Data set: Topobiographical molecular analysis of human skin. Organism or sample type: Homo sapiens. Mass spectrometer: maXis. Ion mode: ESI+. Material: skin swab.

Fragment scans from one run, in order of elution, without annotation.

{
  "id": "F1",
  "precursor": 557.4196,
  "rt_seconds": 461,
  "mass_to_charge": [133.0847, 177.1108, 225.0443, 355.0645, 371.0995, 372.0958, 548.8983, 549.3981, 549.9016, 551.3770, 552.3710, 554.4622, 555.4617, 557.4126],
  "RelativeIntensity": [126, 57, 44, 40, 121, 87, 242, 141, 77, 40, 39, 103, 52, 999]
}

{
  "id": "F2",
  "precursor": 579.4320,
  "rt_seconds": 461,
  "mass_to_charge": [124.0780, 133.0835, 311.2923, 383.2398, 423.2315, 441.2232, 529.3915, 570.9078, 571.4112, 571.9077, 573.3843, 573.8862, 577.4135, 579.4254],
  "RelativeIntensity": [61, 254, 59, 109, 63, 74, 61, 124, 191, 117, 91, 72, 87, 999]
}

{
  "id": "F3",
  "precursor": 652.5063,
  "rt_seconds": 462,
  "mass_to_charge": [121.0966, 309.2767, 310.2815, 337.1036, 635.4717, 636.4721, 637.4882, 652.4973],
  "RelativeIntensity": [46, 999, 288, 56, 284, 113, 41, 765]
}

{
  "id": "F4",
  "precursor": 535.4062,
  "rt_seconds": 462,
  "mass_to_charge": [102.0669, 133.0865, 144.0778, 358.3360, 414.7607, 415.2541, 526.8848, 527.3871, 527.8888, 528.3933, 528.8885, 529.3624, 529.8642, 535.3992],
  "RelativeIntensity": [54, 74, 34, 36, 65, 37, 421, 351, 172, 71, 35, 207, 100, 999]
}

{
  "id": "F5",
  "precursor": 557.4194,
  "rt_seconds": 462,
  "mass_to_charge": [102.0680, 133.0858, 177.1142, 209.1552, 223.0637, 372.1127, 548.8987, 549.4006, 549.8981, 551.3741, 552.3752, 555.4083, 555.4663, 557.4134],
  "RelativeIntensity": [63, 63, 85, 83, 77, 66, 656, 291, 129, 81, 90, 98, 66, 999]
}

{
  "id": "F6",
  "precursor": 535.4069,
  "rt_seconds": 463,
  "mass_to_charge": [133.0853, 144.0747, 283.2597, 377.2161, 406.2555, 415.2673, 526.8852, 527.3898, 527.8874, 529.3669, 529.8640, 530.3824, 533.3331, 535.4001],
  "RelativeIntensity": [222, 65, 50, 70, 56, 55, 580, 249, 149, 74, 94, 49, 53, 999]
}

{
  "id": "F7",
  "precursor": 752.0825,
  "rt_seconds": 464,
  "mass_to_charge": [115.1107, 117.0906, 173.1537, 174.1562, 231.1933, 233.1731, 311.2926, 339.2881, 366.1396, 743.0565, 743.5662, 744.0732, 749.4922, 752.0723],
  "RelativeIntensity": [64, 131, 104, 55, 57, 60, 56, 71, 44, 48, 76, 50, 56, 999]
}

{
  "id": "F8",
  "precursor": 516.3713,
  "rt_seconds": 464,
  "mass_to_charge": [133.0850, 384.2323, 395.2232, 504.8737, 505.3731, 505.8770, 506.3756, 507.3489, 507.8520, 508.3508, 513.3849, 513.8862, 514.3873, 516.3640],
  "RelativeIntensity": [283, 110, 117, 824, 677, 377, 108, 448, 272, 110, 746, 999, 340, 561]
}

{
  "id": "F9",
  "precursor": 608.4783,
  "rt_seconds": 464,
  "mass_to_charge": [116.0836, 133.0820, 156.1012, 173.1503, 213.1623, 222.0068, 309.2773, 310.2824, 353.2997, 422.2324, 473.2928, 591.4434, 592.4470, 593.4520],
  "RelativeIntensity": [62, 67, 67, 72, 67, 67, 999, 147, 64, 70, 67, 420, 124, 72]
}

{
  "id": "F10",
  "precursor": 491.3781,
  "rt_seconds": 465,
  "mass_to_charge": [102.0658, 117.0926, 133.0848, 362.2190, 370.7420, 373.2159, 482.8585, 483.3607, 483.8600, 484.3579, 485.3365, 485.8409, 486.3375, 491.3713],
  "RelativeIntensity": [100, 80, 184, 122, 80, 114, 999, 602, 198, 111, 441, 150, 77, 731]
}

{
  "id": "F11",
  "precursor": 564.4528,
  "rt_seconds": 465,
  "mass_to_charge": [207.1360, 213.1846, 247.2385, 265.2515, 266.2496, 283.2609, 284.2675, 309.2776, 310.2784, 529.5027, 530.4992, 547.4189, 548.4270, 564.4451],
  "RelativeIntensity": [53, 92, 67, 260, 118, 214, 78, 999, 200, 81, 72, 258, 64, 274]
}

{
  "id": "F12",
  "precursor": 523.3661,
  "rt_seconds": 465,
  "mass_to_charge": [191.1279, 211.0973, 247.1443, 283.1676, 309.2763, 310.2799, 443.3128, 489.3558, 503.3935, 504.3942, 507.4267, 521.2215, 521.3461, 523.3591],
  "RelativeIntensity": [11, 16, 12, 18, 72, 37, 15, 15, 22, 23, 22, 27, 17, 999]
}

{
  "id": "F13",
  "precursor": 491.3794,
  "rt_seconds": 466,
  "mass_to_charge": [133.0865, 177.1124, 225.2613, 254.1400, 276.1537, 362.2254, 370.7328, 373.2140, 482.8595, 483.3597, 483.8608, 485.3382, 485.8362, 486.3379],
  "RelativeIntensity": [138, 68, 55, 49, 54, 52, 93, 78, 999, 391, 136, 252, 279, 59]
}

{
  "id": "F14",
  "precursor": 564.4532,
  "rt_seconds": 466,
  "mass_to_charge": [135.1159, 199.1707, 213.1816, 247.2418, 265.2497, 266.2571, 283.2608, 284.2682, 309.2771, 310.2775, 427.3394, 428.3405, 547.4196, 564.4474],
  "RelativeIntensity": [270, 177, 156, 282, 999, 282, 548, 169, 658, 177, 194, 190, 320, 219]
}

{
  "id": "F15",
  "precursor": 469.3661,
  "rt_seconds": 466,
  "mass_to_charge": [133.0852, 166.0901, 313.3134, 340.2117, 348.7199, 351.1986, 460.8469, 461.3478, 461.8493, 463.3247, 463.8258, 464.3235, 466.3217, 469.3611],
  "RelativeIntensity": [94, 64, 56, 123, 104, 166, 999, 637, 134, 671, 238, 89, 64, 640]
}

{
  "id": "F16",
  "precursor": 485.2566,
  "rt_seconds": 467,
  "mass_to_charge": [142.9381, 155.0547, 177.1142, 195.1205, 196.1252, 261.1479, 295.2270, 311.2574, 319.2079, 405.3522, 406.2375, 482.3586, 483.3693, 485.2508],
  "RelativeIntensity": [55, 36, 42, 274, 43, 36, 36, 36, 37, 66, 36, 159, 203, 999]
}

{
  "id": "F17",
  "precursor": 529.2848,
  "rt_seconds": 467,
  "mass_to_charge": [125.0922, 137.1014, 141.1157, 167.0678, 195.1189, 239.1299, 241.1417, 265.1470, 295.1496, 429.2402, 495.3641, 526.3793, 527.3849, 529.2775],
  "RelativeIntensity": [65, 80, 65, 71, 65, 65, 65, 65, 65, 68, 84, 136, 139, 999]
}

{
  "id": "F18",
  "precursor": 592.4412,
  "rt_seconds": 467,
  "mass_to_charge": [102.0662, 133.0844, 134.0849, 175.0974, 177.1101, 311.2966, 333.1786, 393.2019, 426.7873, 515.3914, 583.9185, 584.4130, 589.3860, 589.8942],
  "RelativeIntensity": [308, 478, 361, 287, 372, 489, 393, 298, 298, 468, 690, 999, 404, 436]
}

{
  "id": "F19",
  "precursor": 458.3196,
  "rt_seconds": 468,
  "mass_to_charge": [133.0844, 151.0964, 177.1100, 313.2703, 361.3299, 362.3344, 378.3576],
  "RelativeIntensity": [52, 143, 55, 50, 999, 179, 50]
}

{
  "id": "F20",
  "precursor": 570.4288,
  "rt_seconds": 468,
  "mass_to_charge": [117.0904, 133.0849, 177.1082, 485.2527, 487.3324, 561.9073, 562.4091, 562.9048, 563.4197, 564.3845, 568.3066, 568.4445, 568.8887, 570.4204],
  "RelativeIntensity": [42, 99, 50, 65, 30, 234, 126, 43, 39, 37, 29, 74, 36, 999]
}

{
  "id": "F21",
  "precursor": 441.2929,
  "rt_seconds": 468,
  "mass_to_charge": [117.0874, 124.0780, 133.0854, 146.0945, 151.0955, 152.0968, 155.0984, 177.1092, 186.1149, 211.2385, 221.1410, 329.1914, 361.3301, 362.3349],
  "RelativeIntensity": [88, 76, 314, 71, 999, 109, 156, 94, 76, 91, 88, 79, 887, 361]
}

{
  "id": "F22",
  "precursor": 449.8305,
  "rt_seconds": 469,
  "mass_to_charge": [173.1527, 269.7125, 283.2596, 318.1960, 329.1863, 329.6877, 438.8292, 439.3336, 441.3113, 441.8130, 442.3130, 447.3444, 447.8470, 449.8248],
  "RelativeIntensity": [155, 200, 137, 166, 270, 159, 426, 263, 999, 459, 163, 226, 133, 966]
}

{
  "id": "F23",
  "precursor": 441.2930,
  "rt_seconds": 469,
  "mass_to_charge": [117.0889, 133.0855, 151.0956, 152.0970, 188.1001, 233.1760, 239.1514, 249.1873, 259.2077, 299.2930, 361.3293, 362.3308, 438.3277, 439.3424],
  "RelativeIntensity": [106, 539, 719, 143, 83, 108, 71, 71, 123, 188, 999, 328, 120, 134]
}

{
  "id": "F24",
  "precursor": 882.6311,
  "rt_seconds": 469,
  "mass_to_charge": [173.1516, 231.1950, 283.2563, 289.2337, 368.7177, 383.3206, 485.2479, 861.6390, 862.6484, 878.0507, 878.6653, 879.6728, 880.5436, 882.6210],
  "RelativeIntensity": [94, 97, 55, 46, 41, 41, 106, 41, 47, 55, 269, 96, 47, 999]
}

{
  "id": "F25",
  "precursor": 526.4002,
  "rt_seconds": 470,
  "mass_to_charge": [133.0852, 384.2346, 392.7493, 507.4261, 517.8795, 518.3825, 518.8835, 519.8811, 520.3541, 520.8574, 523.3607, 524.3636, 524.4456, 526.3941],
  "RelativeIntensity": [150, 71, 72, 56, 763, 380, 159, 77, 173, 166, 421, 277, 78, 999]
}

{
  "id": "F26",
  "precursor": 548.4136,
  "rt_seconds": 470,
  "mass_to_charge": [125.0633, 133.0845, 466.4127, 471.3628, 472.3655, 539.8973, 540.3937, 540.8968, 542.3714, 543.5218, 545.8839, 546.3509, 546.4310, 548.4069],
  "RelativeIntensity": [63, 114, 70, 234, 74, 477, 365, 81, 116, 63, 87, 72, 68, 999]
}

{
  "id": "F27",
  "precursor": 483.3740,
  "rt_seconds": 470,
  "mass_to_charge": [97.1072, 141.1117, 142.9403, 155.0968, 156.1832, 177.1079, 239.1477, 383.3118, 384.3225, 436.3676, 463.2623, 463.3941, 480.3892, 481.3613],
  "RelativeIntensity": [176, 187, 137, 137, 165, 148, 214, 280, 181, 406, 187, 198, 242, 999]
}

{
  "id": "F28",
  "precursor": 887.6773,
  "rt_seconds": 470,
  "mass_to_charge": [115.1106, 173.1531, 174.1567, 175.1313, 231.1934, 232.1982, 233.1723, 275.2167, 289.2350, 290.2392, 291.2178, 347.2767, 348.2792, 887.6658],
  "RelativeIntensity": [282, 999, 78, 82, 730, 115, 124, 87, 234, 87, 115, 154, 82, 150]
}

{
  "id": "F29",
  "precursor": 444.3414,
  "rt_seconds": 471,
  "mass_to_charge": [115.1098, 117.0899, 118.0943, 151.0932, 166.1210, 173.1532, 175.1317, 231.1939, 233.1745, 291.2146, 292.2172, 349.2593, 361.3310, 362.3367],
  "RelativeIntensity": [634, 999, 158, 188, 166, 732, 879, 185, 683, 465, 193, 237, 672, 512]
}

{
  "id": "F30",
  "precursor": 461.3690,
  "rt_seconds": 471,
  "mass_to_charge": [115.1117, 173.1531, 214.1551, 231.1958, 243.1748, 361.3311, 362.3339, 379.3572, 383.3125, 384.3130, 452.8493, 453.3503, 455.3287, 455.8296],
  "RelativeIntensity": [184, 344, 130, 117, 154, 245, 180, 105, 999, 196, 575, 340, 499, 275]
}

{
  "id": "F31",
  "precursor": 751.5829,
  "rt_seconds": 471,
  "mass_to_charge": [115.1118, 173.1527, 749.5384],
  "RelativeIntensity": [54, 110, 999]
}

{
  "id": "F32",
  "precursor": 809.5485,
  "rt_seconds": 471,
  "mass_to_charge": [124.0826, 147.1181, 184.0756, 207.0560, 313.3037, 365.1364, 367.2039, 461.3000, 485.2530, 749.5380, 806.4965, 806.5868, 807.5809, 809.5401],
  "RelativeIntensity": [87, 84, 80, 84, 77, 98, 77, 77, 84, 80, 120, 80, 153, 999]
}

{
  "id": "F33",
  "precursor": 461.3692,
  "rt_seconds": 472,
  "mass_to_charge": [115.1099, 117.0904, 173.1533, 214.1559, 231.1970, 243.1748, 289.2374, 362.3321, 383.3136, 452.8491, 453.3506, 453.8523, 455.3274, 455.8278],
  "RelativeIntensity": [332, 208, 712, 207, 261, 272, 194, 195, 603, 981, 558, 264, 999, 401]
}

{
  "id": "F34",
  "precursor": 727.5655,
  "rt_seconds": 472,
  "mass_to_charge": [117.0917, 133.0827, 177.1111, 221.1382, 225.2574, 265.1646, 309.1894, 313.3110, 357.3370, 397.2417, 441.2675, 466.3164, 503.3027, 727.5566],
  "RelativeIntensity": [152, 249, 216, 334, 158, 152, 146, 270, 364, 222, 131, 125, 176, 999]
}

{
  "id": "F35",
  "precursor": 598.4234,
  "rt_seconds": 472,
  "mass_to_charge": [117.0900, 141.1125, 311.2933, 312.2950, 393.2057, 589.9052, 590.4048, 591.4221, 592.3782, 596.4700],
  "RelativeIntensity": [50, 51, 999, 234, 42, 130, 93, 51, 91, 62]
}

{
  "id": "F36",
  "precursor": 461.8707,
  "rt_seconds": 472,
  "mass_to_charge": [115.1104, 117.0908, 173.1531, 185.1331, 214.1548, 231.1951, 243.1762, 272.1946, 383.3119, 452.8508, 453.3485, 453.8532, 455.3271, 455.8289],
  "RelativeIntensity": [250, 165, 437, 200, 364, 287, 286, 277, 566, 573, 349, 201, 999, 419]
}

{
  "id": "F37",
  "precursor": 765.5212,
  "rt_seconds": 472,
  "mass_to_charge": [227.2092, 233.0632, 273.1939, 301.2219, 407.9186, 509.3260, 511.3156, 553.3436, 626.5045, 670.3561, 762.0424, 763.0439, 763.5430, 765.5098],
  "RelativeIntensity": [40, 41, 38, 40, 40, 41, 43, 56, 45, 43, 43, 43, 61, 999]
}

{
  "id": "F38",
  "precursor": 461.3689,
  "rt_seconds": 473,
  "mass_to_charge": [115.1100, 173.1522, 185.1330, 214.1536, 231.1952, 233.1717, 243.1745, 272.1960, 383.3114, 452.8499, 453.3503, 455.3271, 455.8272, 456.3291],
  "RelativeIntensity": [418, 746, 303, 321, 252, 172, 238, 285, 328, 672, 392, 999, 598, 154]
}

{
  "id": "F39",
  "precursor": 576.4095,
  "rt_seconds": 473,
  "mass_to_charge": [133.0870, 155.0701, 177.1106, 311.2922, 312.2975, 479.2464, 567.8907, 568.3879, 568.8864, 569.3954, 570.3687, 570.8659, 574.3000, 576.4022],
  "RelativeIntensity": [48, 38, 35, 847, 184, 36, 192, 80, 90, 36, 102, 76, 37, 999]
}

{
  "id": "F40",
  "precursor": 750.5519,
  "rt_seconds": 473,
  "mass_to_charge": [115.1109, 117.0909, 173.1524, 185.1291, 214.1552, 231.1947, 233.1733, 269.7186, 270.2204, 272.1967, 298.7390, 743.0529, 746.5872, 747.5864],
  "RelativeIntensity": [441, 263, 999, 322, 245, 604, 328, 502, 251, 395, 346, 297, 279, 386]
}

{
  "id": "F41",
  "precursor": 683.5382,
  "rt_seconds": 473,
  "mass_to_charge": [117.0895, 133.0849, 161.1154, 175.0949, 177.1110, 225.2558, 265.1639, 309.1856, 313.3105, 353.2098, 357.3392, 401.3660, 459.2808, 683.5288],
  "RelativeIntensity": [111, 430, 184, 123, 415, 123, 270, 166, 326, 123, 397, 157, 326, 999]
}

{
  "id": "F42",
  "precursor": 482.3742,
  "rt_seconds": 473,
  "mass_to_charge": [123.1189, 131.0702, 133.0823, 405.3529, 436.3697, 463.2711, 463.3955, 465.8381, 473.8527, 474.3556, 476.3297, 476.8336, 477.3248, 480.3844],
  "RelativeIntensity": [72, 100, 155, 120, 75, 90, 214, 112, 999, 411, 381, 132, 90, 95]
}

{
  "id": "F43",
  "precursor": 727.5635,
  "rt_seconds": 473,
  "mass_to_charge": [133.0841, 157.1164, 178.1122, 182.9955, 221.1377, 311.2905, 313.3139, 314.3074, 503.3019, 533.4423, 683.5322, 723.4848, 724.4994, 727.5545],
  "RelativeIntensity": [456, 333, 506, 308, 395, 296, 604, 407, 321, 321, 444, 481, 715, 999]
}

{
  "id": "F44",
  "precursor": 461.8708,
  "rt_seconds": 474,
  "mass_to_charge": [115.1109, 173.1525, 214.1535, 231.1954, 243.1757, 272.1919, 298.7372, 383.3107, 452.8489, 453.3511, 453.8579, 455.3281, 455.8295, 456.3341],
  "RelativeIntensity": [349, 672, 475, 207, 333, 175, 186, 195, 782, 413, 169, 999, 812, 167]
}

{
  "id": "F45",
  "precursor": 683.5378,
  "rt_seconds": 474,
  "mass_to_charge": [133.0854, 177.1095, 178.1132, 221.1381, 265.1643, 269.2815, 309.1902, 313.3083, 314.3109, 357.3357, 358.3358, 459.2789, 460.2835, 683.5297],
  "RelativeIntensity": [512, 523, 149, 503, 250, 106, 151, 397, 126, 230, 108, 262, 110, 999]
}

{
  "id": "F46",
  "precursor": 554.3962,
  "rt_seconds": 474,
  "mass_to_charge": [125.0612, 133.0820, 311.2926, 312.2962, 427.3396, 471.3650, 472.3710, 545.8746, 546.3766, 546.8769, 548.3516, 548.8596, 549.3571, 554.3896],
  "RelativeIntensity": [57, 60, 999, 169, 82, 227, 75, 366, 385, 99, 208, 82, 58, 767]
}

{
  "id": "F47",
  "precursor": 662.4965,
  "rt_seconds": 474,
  "mass_to_charge": [117.0884, 145.1207, 217.1772, 289.2367, 318.7076, 417.2495, 433.3516, 642.5093, 643.5232, 649.5281, 658.5319, 659.5408, 660.5403, 662.4896],
  "RelativeIntensity": [36, 169, 43, 61, 16, 25, 17, 34, 16, 37, 106, 78, 43, 999]
}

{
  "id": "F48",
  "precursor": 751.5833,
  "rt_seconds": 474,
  "mass_to_charge": [115.1120, 117.0913, 118.0930, 173.1523, 175.1341, 231.1931, 233.1745, 424.3188, 429.2798, 743.0573, 743.5645, 744.0585, 749.4156, 749.5366],
  "RelativeIntensity": [739, 645, 208, 901, 193, 213, 260, 234, 208, 598, 369, 208, 369, 999]
}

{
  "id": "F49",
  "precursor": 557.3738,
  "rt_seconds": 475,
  "mass_to_charge": [133.0855, 311.2927, 312.2950, 545.8751, 546.3735, 546.8801, 547.3842, 548.3548, 548.8538, 549.3532, 554.3906, 554.8881, 555.3908, 557.3677],
  "RelativeIntensity": [84, 999, 290, 240, 146, 109, 125, 251, 154, 134, 218, 317, 175, 432]
}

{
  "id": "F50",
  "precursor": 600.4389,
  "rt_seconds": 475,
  "mass_to_charge": [97.0975, 101.0593, 133.0852, 177.1088, 311.2936, 312.2937, 481.3811, 566.0572, 567.3635, 579.0586, 591.9181, 592.4162, 593.4213, 598.4746],
  "RelativeIntensity": [70, 116, 219, 103, 999, 192, 68, 70, 81, 76, 89, 95, 111, 89]
}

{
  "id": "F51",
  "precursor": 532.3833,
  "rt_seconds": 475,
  "mass_to_charge": [133.0854, 311.2929, 312.2981, 449.3198, 450.4119, 523.8624, 524.3647, 524.8665, 526.3429, 526.8438, 527.3443, 529.2776, 530.2827, 532.3779],
  "RelativeIntensity": [85, 724, 265, 81, 105, 405, 407, 77, 249, 85, 78, 999, 311, 868]
}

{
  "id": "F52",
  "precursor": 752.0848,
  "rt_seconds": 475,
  "mass_to_charge": [115.1104, 117.0896, 157.1181, 173.1528, 174.1585, 175.1317, 231.1956, 233.1738, 743.5581, 746.0417, 749.3983, 749.5432, 750.5471, 752.0755],
  "RelativeIntensity": [92, 62, 22, 129, 31, 66, 22, 47, 37, 23, 26, 31, 24, 999]
}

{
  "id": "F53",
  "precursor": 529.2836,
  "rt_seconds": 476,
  "mass_to_charge": [133.0816, 142.9386, 157.1226, 159.1213, 239.1451, 240.1487, 311.2940, 312.2982, 313.2227, 407.3244, 450.4103, 451.4126, 523.8591, 529.2774],
  "RelativeIntensity": [64, 64, 63, 45, 66, 69, 282, 119, 45, 56, 89, 47, 55, 999]
}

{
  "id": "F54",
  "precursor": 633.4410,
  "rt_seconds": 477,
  "mass_to_charge": [115.0726, 133.0900, 164.9188, 175.1343, 183.2106, 204.1567, 241.0985, 243.1434, 262.1964, 376.2614, 385.3709, 427.3412, 631.4754, 633.4317],
  "RelativeIntensity": [28, 26, 27, 39, 31, 30, 26, 33, 27, 32, 29, 27, 144, 999]
}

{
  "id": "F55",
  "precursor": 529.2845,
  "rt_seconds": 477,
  "mass_to_charge": [95.0862, 142.9367, 166.1261, 239.1461, 273.2135, 274.2167, 311.2933, 405.3575, 425.3291, 449.3728, 450.4183, 451.4085, 467.3600, 529.2791],
  "RelativeIntensity": [48, 100, 43, 48, 43, 43, 108, 68, 52, 56, 109, 52, 48, 999]
}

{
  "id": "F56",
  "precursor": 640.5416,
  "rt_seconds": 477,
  "mass_to_charge": [141.1116, 177.1110, 221.1331, 268.1533, 293.1436, 313.3056, 330.2205, 371.2273, 489.4360, 538.2482, 595.4720, 596.5018, 638.4211, 640.5339],
  "RelativeIntensity": [160, 99, 50, 50, 52, 56, 50, 76, 52, 54, 233, 63, 60, 999]
}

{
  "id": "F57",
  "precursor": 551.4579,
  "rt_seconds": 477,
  "mass_to_charge": [133.0851, 141.1642, 177.1113, 221.1373, 225.2551, 309.1843, 311.2922, 313.3097, 314.3079, 327.1984, 328.2039, 357.3340, 427.3353, 551.4504],
  "RelativeIntensity": [999, 108, 600, 209, 154, 109, 183, 494, 121, 560, 130, 168, 219, 899]
}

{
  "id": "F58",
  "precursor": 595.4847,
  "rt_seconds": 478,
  "mass_to_charge": [117.0914, 133.0849, 177.1090, 221.1335, 225.2564, 311.2909, 313.3079, 327.1977, 328.2052, 357.3365, 371.2274, 507.4229, 551.4531, 552.4573],
  "RelativeIntensity": [325, 999, 656, 294, 215, 221, 650, 325, 221, 484, 822, 227, 595, 349]
}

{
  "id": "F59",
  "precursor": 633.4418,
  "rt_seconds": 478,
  "mass_to_charge": [101.0591, 141.1100, 141.1654, 195.1481, 221.1367, 230.1554, 233.1682, 254.9458, 255.2316, 283.2546, 554.4428, 630.7834, 631.4782, 633.4324],
  "RelativeIntensity": [69, 61, 51, 72, 56, 56, 74, 56, 56, 54, 74, 54, 130, 999]
}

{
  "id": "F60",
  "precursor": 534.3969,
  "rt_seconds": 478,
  "mass_to_charge": [109.1009, 133.0852, 157.1219, 273.2058, 311.2931, 312.2967, 313.2979, 525.8773, 526.3792, 526.8829, 528.3573, 528.8550, 531.4135, 534.3926],
  "RelativeIntensity": [46, 62, 49, 51, 999, 210, 59, 382, 166, 95, 132, 73, 226, 743]
}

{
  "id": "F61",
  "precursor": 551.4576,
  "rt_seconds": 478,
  "mass_to_charge": [133.0843, 177.1102, 221.1370, 269.2833, 283.1760, 313.3087, 314.3130, 327.2015, 357.3352, 427.3390, 463.3918, 471.3606, 507.4239, 551.4495],
  "RelativeIntensity": [740, 591, 312, 140, 215, 346, 127, 507, 225, 168, 137, 184, 261, 999]
}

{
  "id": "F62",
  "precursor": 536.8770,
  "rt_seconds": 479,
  "mass_to_charge": [199.1377, 295.1776, 311.2939, 312.2938, 313.3000, 322.2306, 525.8750, 526.3817, 528.3544, 528.8571, 532.3871, 534.3905, 534.5641, 534.8926],
  "RelativeIntensity": [77, 60, 999, 324, 58, 49, 305, 121, 186, 94, 94, 462, 57, 338]
}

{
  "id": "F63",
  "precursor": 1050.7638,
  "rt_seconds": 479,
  "mass_to_charge": [311.2942, 312.2971, 313.2948, 427.3362, 461.3022, 463.2747, 471.3594, 529.2854, 552.7304, 920.6177, 963.6205, 964.6151, 1047.7126, 1050.7499],
  "RelativeIntensity": [999, 304, 76, 66, 76, 81, 120, 83, 76, 81, 81, 69, 79, 957]
}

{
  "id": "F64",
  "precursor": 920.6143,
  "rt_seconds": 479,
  "mass_to_charge": [236.9592, 247.9347, 250.9106, 319.9274, 321.9281, 339.9380, 451.9488, 453.9478, 545.9593, 565.9606, 677.9754, 789.9889, 790.9995, 917.6595],
  "RelativeIntensity": [218, 172, 310, 204, 465, 169, 215, 218, 267, 514, 999, 965, 221, 184]
}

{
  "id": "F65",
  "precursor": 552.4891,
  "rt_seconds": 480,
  "mass_to_charge": [133.0834, 177.1116, 283.1727, 311.2940, 327.1974, 357.3379, 427.3324, 471.3635, 472.3680, 507.2974, 507.4229, 508.4301, 526.4354, 552.4824],
  "RelativeIntensity": [70, 87, 32, 43, 35, 22, 26, 111, 40, 24, 185, 90, 23, 999]
}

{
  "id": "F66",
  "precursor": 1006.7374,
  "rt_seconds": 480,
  "mass_to_charge": [311.2930, 312.2977, 427.3386, 1006.7232],
  "RelativeIntensity": [999, 260, 49, 835]
}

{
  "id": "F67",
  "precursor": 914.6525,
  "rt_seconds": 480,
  "mass_to_charge": [283.2587, 311.2942, 312.2956, 323.1772, 356.8164, 818.6238, 831.5365, 897.6200, 898.6254, 910.6511, 911.6623, 912.6126, 912.6547, 914.6402],
  "RelativeIntensity": [56, 999, 278, 61, 58, 63, 58, 136, 85, 149, 144, 71, 66, 833]
}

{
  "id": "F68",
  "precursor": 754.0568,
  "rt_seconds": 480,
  "mass_to_charge": [115.1114, 117.0898, 173.1521, 743.0549, 751.5726, 752.0744, 754.0510],
  "RelativeIntensity": [108, 73, 177, 43, 999, 925, 847]
}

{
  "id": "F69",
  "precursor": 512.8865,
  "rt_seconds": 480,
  "mass_to_charge": [91.0529, 97.0622, 311.2926, 312.2973, 313.2999, 491.3642, 503.8669, 504.3636, 504.8651, 506.3438, 506.8392, 509.4566, 510.4601, 511.3011],
  "RelativeIntensity": [94, 94, 999, 94, 104, 90, 430, 281, 101, 274, 135, 399, 232, 121]
}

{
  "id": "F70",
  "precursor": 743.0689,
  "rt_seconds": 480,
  "mass_to_charge": [115.1107, 117.0890, 173.1514, 175.1315, 231.1958, 232.1980, 233.1730, 269.7169, 289.2360, 298.7410, 327.7557, 356.7823, 385.7953, 743.0587],
  "RelativeIntensity": [181, 138, 391, 104, 245, 119, 250, 128, 111, 155, 181, 76, 81, 999]
}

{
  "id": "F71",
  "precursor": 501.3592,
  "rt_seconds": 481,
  "mass_to_charge": [157.1063, 177.0911, 195.1232, 196.1242, 207.1360, 311.2949, 361.7494, 387.3170, 405.3557, 406.3589, 407.3593, 422.3752, 440.2988, 501.3529],
  "RelativeIntensity": [26, 36, 30, 25, 26, 70, 28, 25, 325, 77, 31, 59, 29, 999]
}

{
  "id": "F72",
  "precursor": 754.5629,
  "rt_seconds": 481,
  "mass_to_charge": [115.1110, 117.0907, 173.1523, 231.1951, 233.1738, 743.5602, 751.5757, 752.0745, 752.5749, 754.5521],
  "RelativeIntensity": [74, 48, 150, 70, 55, 49, 932, 999, 510, 745]
}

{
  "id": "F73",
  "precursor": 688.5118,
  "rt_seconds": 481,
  "mass_to_charge": [91.0548, 141.1125, 295.2681, 353.2166, 470.0932, 471.3671, 472.3578, 590.4763, 667.5296, 668.5135, 684.5485, 685.5552, 686.5816, 688.5043],
  "RelativeIntensity": [31, 71, 32, 32, 36, 100, 34, 50, 38, 59, 77, 111, 34, 999]
}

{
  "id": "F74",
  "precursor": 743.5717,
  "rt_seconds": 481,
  "mass_to_charge": [115.1113, 117.0899, 173.1530, 174.1546, 175.1330, 231.1935, 233.1743, 269.7171, 289.2384, 290.2445, 298.7400, 327.7592, 647.4703, 743.5615],
  "RelativeIntensity": [331, 239, 709, 190, 206, 463, 236, 164, 113, 105, 262, 120, 108, 999]
}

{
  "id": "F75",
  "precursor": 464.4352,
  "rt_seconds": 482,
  "mass_to_charge": [133.0863, 177.1131, 195.1231, 225.2554, 239.1466, 240.1453, 311.2935, 313.3057, 314.3119, 419.3712, 420.3756, 421.3716, 449.3832, 464.4290],
  "RelativeIntensity": [353, 115, 205, 83, 403, 72, 64, 119, 77, 914, 187, 79, 143, 999]
}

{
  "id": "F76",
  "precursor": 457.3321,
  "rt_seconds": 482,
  "mass_to_charge": [97.1092, 133.0877, 135.1206, 149.1288, 177.1105, 193.1563, 202.1080, 206.1986, 311.2969, 318.1929, 381.2411, 455.1892, 455.2903, 457.3280],
  "RelativeIntensity": [53, 64, 70, 61, 75, 70, 67, 67, 61, 64, 56, 56, 73, 999]
}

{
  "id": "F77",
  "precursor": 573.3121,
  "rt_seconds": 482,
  "mass_to_charge": [179.0367, 229.0769, 239.0838, 271.1929, 287.1933, 403.1899, 449.3903, 453.3581, 454.3486, 460.8412, 469.3539, 493.4056, 494.4384, 566.3643],
  "RelativeIntensity": [354, 387, 467, 338, 354, 371, 354, 548, 564, 387, 515, 741, 999, 371]
}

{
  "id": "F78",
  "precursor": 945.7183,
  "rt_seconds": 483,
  "mass_to_charge": [115.1114, 173.1529, 174.1571, 175.1344, 231.1940, 233.1739, 289.2355, 347.2771, 348.2814, 471.3634, 472.3660, 573.3029, 574.3068, 945.7073],
  "RelativeIntensity": [205, 999, 145, 107, 674, 146, 250, 153, 92, 422, 118, 814, 162, 125]
}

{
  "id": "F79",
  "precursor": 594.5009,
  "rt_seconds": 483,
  "mass_to_charge": [133.0854, 177.1117, 327.2009, 328.2007, 339.3241, 353.2878, 471.3660, 472.3678, 515.3917, 577.4669, 578.4686, 579.4707, 580.4813, 594.4930],
  "RelativeIntensity": [103, 97, 235, 78, 100, 43, 143, 60, 93, 999, 334, 69, 42, 881]
}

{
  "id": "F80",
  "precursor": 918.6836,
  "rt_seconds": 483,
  "mass_to_charge": [250.9123, 311.2942, 312.2981, 319.9312, 321.9275, 341.9306, 342.9191, 433.9397, 453.9411, 565.9604, 677.9780, 678.9609, 789.9900, 918.6699],
  "RelativeIntensity": [142, 999, 241, 130, 239, 136, 148, 130, 138, 282, 422, 138, 645, 987]
}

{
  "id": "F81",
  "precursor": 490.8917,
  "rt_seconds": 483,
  "mass_to_charge": [115.1109, 173.1532, 214.1550, 231.1942, 243.1742, 269.7186, 272.1964, 481.8710, 482.3734, 482.8719, 484.3477, 484.8493, 485.3513, 490.8865],
  "RelativeIntensity": [288, 683, 205, 165, 183, 210, 156, 999, 674, 308, 889, 411, 176, 217]
}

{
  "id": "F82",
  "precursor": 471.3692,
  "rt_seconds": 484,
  "mass_to_charge": [115.1102, 117.0905, 118.0956, 166.1247, 173.1538, 174.1536, 175.1319, 233.1738, 234.1793, 251.1823, 291.2148, 309.2308, 425.3043, 471.3650],
  "RelativeIntensity": [171, 999, 143, 48, 446, 97, 615, 489, 83, 55, 99, 50, 60, 380]
}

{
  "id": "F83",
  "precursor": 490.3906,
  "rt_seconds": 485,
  "mass_to_charge": [115.1111, 173.1529, 214.1549, 231.1955, 243.1744, 269.7180, 272.1954, 298.7400, 481.8707, 482.3717, 482.8725, 484.3482, 484.8501, 490.3833],
  "RelativeIntensity": [293, 456, 162, 151, 144, 142, 140, 117, 999, 488, 182, 660, 279, 371]
}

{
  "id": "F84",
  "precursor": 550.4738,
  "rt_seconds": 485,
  "mass_to_charge": [133.0851, 177.1117, 221.1363, 239.1454, 283.1737, 339.3255, 445.3919, 450.3896, 471.3647, 472.3712, 533.4390, 534.4451, 550.4664],
  "RelativeIntensity": [178, 110, 72, 49, 231, 122, 40, 46, 384, 40, 999, 234, 332]
}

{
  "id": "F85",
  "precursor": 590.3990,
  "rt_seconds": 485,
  "mass_to_charge": [133.0852, 177.1115, 239.1423, 309.2960, 327.1969, 365.1295, 383.3578, 493.4091, 494.4140, 510.4366, 511.4355, 512.4448, 515.3942, 577.4658],
  "RelativeIntensity": [83, 73, 85, 60, 104, 79, 60, 749, 181, 999, 352, 144, 73, 346]
}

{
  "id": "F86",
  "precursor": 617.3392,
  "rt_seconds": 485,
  "mass_to_charge": [142.9380, 151.0329, 167.0242, 239.0840, 251.1855, 291.2134, 327.7612, 425.3160, 497.3794, 498.3872, 537.3770, 538.4651, 539.4596, 615.4300],
  "RelativeIntensity": [848, 643, 356, 479, 328, 452, 342, 520, 876, 493, 465, 999, 479, 807]
}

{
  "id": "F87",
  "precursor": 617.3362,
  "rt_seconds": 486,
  "mass_to_charge": [117.0894, 265.1007, 343.3201, 449.3170, 453.3518, 497.3790, 498.3846, 513.3799, 529.2778, 537.4375, 538.4672, 539.4790, 615.4359, 617.3293],
  "RelativeIntensity": [25, 21, 22, 42, 23, 51, 31, 43, 30, 32, 117, 57, 34, 999]
}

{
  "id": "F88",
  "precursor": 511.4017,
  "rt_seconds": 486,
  "mass_to_charge": [133.0839, 142.0811, 240.1518, 283.1719, 284.1758, 299.2983, 343.3180, 347.3006, 467.3128, 491.4294, 493.4096, 494.4116, 495.4097, 511.3969],
  "RelativeIntensity": [42, 33, 31, 86, 39, 40, 30, 35, 30, 60, 139, 80, 43, 999]
}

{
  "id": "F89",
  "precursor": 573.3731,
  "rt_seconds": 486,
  "mass_to_charge": [124.9900, 133.0847, 157.1189, 177.1112, 178.1121, 211.2417, 283.1783, 299.2881, 300.2988, 357.1960, 449.3872, 493.4054, 494.4098, 571.3931],
  "RelativeIntensity": [98, 196, 118, 83, 104, 72, 179, 210, 138, 78, 118, 999, 253, 92]
}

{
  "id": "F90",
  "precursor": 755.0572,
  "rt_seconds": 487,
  "mass_to_charge": [115.1104, 117.0912, 173.1533, 175.1320, 231.1936, 233.1735, 751.5728, 752.0745, 752.5764, 753.0768, 755.0531],
  "RelativeIntensity": [96, 82, 172, 50, 74, 67, 895, 999, 652, 297, 424]
}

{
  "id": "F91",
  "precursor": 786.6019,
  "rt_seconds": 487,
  "mass_to_charge": [143.1043, 155.0994, 239.2346, 311.2933, 312.2949, 399.2555, 443.3743, 618.3367, 686.5468, 691.5030, 692.5045, 769.5712, 783.5685, 786.5951],
  "RelativeIntensity": [78, 61, 48, 999, 189, 46, 54, 55, 85, 148, 52, 87, 92, 740]
}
